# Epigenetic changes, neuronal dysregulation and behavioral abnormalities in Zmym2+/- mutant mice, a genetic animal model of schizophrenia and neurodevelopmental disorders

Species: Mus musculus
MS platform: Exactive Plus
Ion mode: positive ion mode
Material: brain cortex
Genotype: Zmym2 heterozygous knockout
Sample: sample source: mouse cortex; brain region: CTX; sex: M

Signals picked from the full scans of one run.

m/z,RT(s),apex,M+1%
717.589,517,1.4e6,45
716.522,517,2.8e6,47
820.524,518,1.4e6,-
692.558,519,1.7e6,41
793.558,519,1.9e6,52
782.569,519,5.8e8,49
740.522,519,3.2e7,46
804.550,519,2.8e7,47
546.524,519,7.5e6,45
762.503,519,2.4e6,52
564.535,519,2.2e7,40
840.621,519,9.7e5,70
805.052,520,1.8e6,36
794.059,520,1.7e6,-
872.539,520,8.2e5,-
890.530,520,1.1e6,-
586.517,521,5.4e6,45
889.528,521,1.8e6,-
772.527,521,1.7e6,50
746.569,522,1.7e7,47
832.584,523,1.0e8,53
854.566,523,7.4e6,53
537.535,523,4.1e6,37
766.559,523,2.7e6,44
577.518,523,2.6e6,35
762.528,523,4.8e6,50
812.518,523,3.8e6,51
790.537,523,3.4e7,52
728.603,523,8.0e6,47
856.575,523,1.1e6,-
750.584,524,1.1e7,49
784.510,524,7.8e5,47
710.592,524,1.1e6,-
939.543,524,8.2e5,-
882.600,525,1.7e6,54
840.553,525,7.5e6,44
830.566,525,3.6e6,52
748.526,525,1.6e6,52
786.590,525,4.4e6,17
824.538,525,1.2e6,-
841.526,525,1.1e6,56
743.542,525,8.1e5,-
757.054,525,2.1e6,27
773.528,525,9.0e5,-
718.573,526,1.6e6,62
756.549,526,2.6e7,49
785.587,526,1.5e7,-
745.557,526,4.8e6,102
747.061,526,1.1e6,-
788.519,526,9.8e5,-
386.761,526,7.6e5,57
808.584,526,8.5e7,52
753.538,526,1.1e6,145
766.536,527,1.6e7,47
735.484,527,1.5e6,-
734.569,527,1.3e9,44
735.660,527,1.3e6,-
692.521,528,9.2e5,51
735.517,528,3.6e6,-
793.626,528,1.1e6,-
739.582,528,7.6e5,-
651.533,528,7.4e5,-
836.543,529,5.8e7,52
792.622,529,1.6e6,-
778.535,529,1.3e6,62
858.599,530,2.5e6,47
858.525,530,3.2e6,49
820.583,530,2.4e6,44
816.553,530,9.5e5,73
904.590,530,9.9e6,50
627.535,530,6.1e6,43
788.543,530,4.6e6,39
732.664,530,8.6e5,-
887.564,530,3.1e6,46
754.591,530,2.0e6,27
909.546,530,1.2e6,-
731.606,531,4.1e8,45
753.587,531,4.3e6,-
734.613,531,4.8e6,-
790.575,531,2.6e6,-
772.583,531,2.5e6,45
749.597,532,8.8e5,-
748.527,532,1.0e8,49
770.509,532,4.0e6,45
791.576,532,1.7e6,-
796.584,533,6.6e6,50
834.599,533,6.3e6,50
792.588,533,4.4e6,48
754.535,533,1.1e6,48
812.542,534,3.5e6,52
818.637,534,1.9e6,-
772.076,535,3.6e6,-
783.066,535,1.6e6,-
399.770,535,1.1e6,44
765.600,535,7.6e5,-
760.585,536,1.6e9,46
780.058,536,1.2e6,-
700.528,536,1.0e6,59
819.640,536,9.3e5,-
220.168,536,8.4e5,-
718.538,536,1.3e7,44
771.573,536,3.1e6,-
766.572,536,1.7e6,52
724.527,537,2.4e7,42
768.588,538,4.5e6,47
726.536,538,3.5e6,29
744.588,538,8.9e5,-
782.566,539,2.2e7,46
548.540,539,1.3e7,44
832.583,539,1.4e6,65
761.645,539,1.3e6,-
746.511,539,9.8e5,-
810.600,539,3.9e7,49
566.551,539,3.8e7,44
774.542,539,3.1e7,-
768.552,539,6.6e6,50
588.532,539,3.9e6,-
775.546,540,1.4e7,37
798.540,540,1.3e6,-
796.524,540,2.6e6,45
589.536,540,1.8e6,-
867.544,540,8.7e5,50
770.561,540,1.0e6,-
818.605,541,1.4e6,-
779.562,541,1.3e6,56
777.646,541,8.4e5,60
748.585,541,2.3e7,47
733.621,541,8.8e6,43
610.184,541,6.1e6,59
757.622,541,1.1e6,47
814.534,541,7.0e6,47
856.582,541,3.2e6,49
834.600,543,2.0e8,54
816.541,543,1.2e6,-
792.553,543,1.9e8,50
772.629,543,2.1e6,47
750.543,544,1.5e7,46
651.532,544,1.0e6,63
786.601,544,2.4e8,49
745.620,544,1.2e6,51
658.540,544,1.1e6,66
766.536,544,9.1e5,60
744.554,544,1.9e7,44
808.582,544,4.5e6,54
794.605,544,2.9e6,49
718.574,545,1.5e7,39
726.542,545,2.6e6,43
763.549,545,1.1e6,-
676.528,546,1.1e6,67
762.544,546,1.4e6,-
720.590,546,2.9e7,47
810.600,546,5.3e8,51
768.554,546,1.7e8,47
868.653,546,8.2e5,45
627.534,548,9.2e5,-
832.581,549,8.3e6,53
790.534,549,6.7e6,47
634.540,549,2.7e6,47
592.566,549,9.2e5,42
600.519,549,7.5e5,48
774.600,549,2.3e7,46
860.616,549,4.4e6,54
838.559,549,2.3e6,56
818.567,549,7.3e5,49
796.581,550,1.7e6,47
739.572,550,1.1e6,40
738.542,550,9.6e5,-
917.558,550,8.8e5,53
734.614,550,8.7e5,51
777.561,550,8.5e5,37
565.566,551,7.8e6,40
778.616,551,1.8e6,47
756.634,551,1.3e6,53
886.631,551,9.9e5,62
837.618,552,8.5e6,30
820.624,552,2.0e6,53
858.596,552,1.2e6,51
768.586,552,3.3e6,53
812.544,552,1.6e6,55
798.644,552,1.2e6,46
562.519,552,1.9e6,43
553.459,552,8.3e5,48
746.606,552,6.6e7,46
475.414,552,1.7e6,-
548.503,553,1.9e7,38
790.559,553,9.8e6,51
744.589,553,4.6e6,51
724.525,553,2.3e6,44
702.543,553,2.2e7,45
762.600,554,6.2e8,47
784.581,554,2.0e7,-
773.589,554,2.5e6,87
720.553,554,2.4e6,-
763.661,554,1.0e6,-
814.622,554,3.0e6,22
771.571,554,2.4e6,25
820.657,554,9.1e5,53
785.585,555,9.1e6,-
840.574,555,6.0e6,-
785.083,555,1.4e6,-
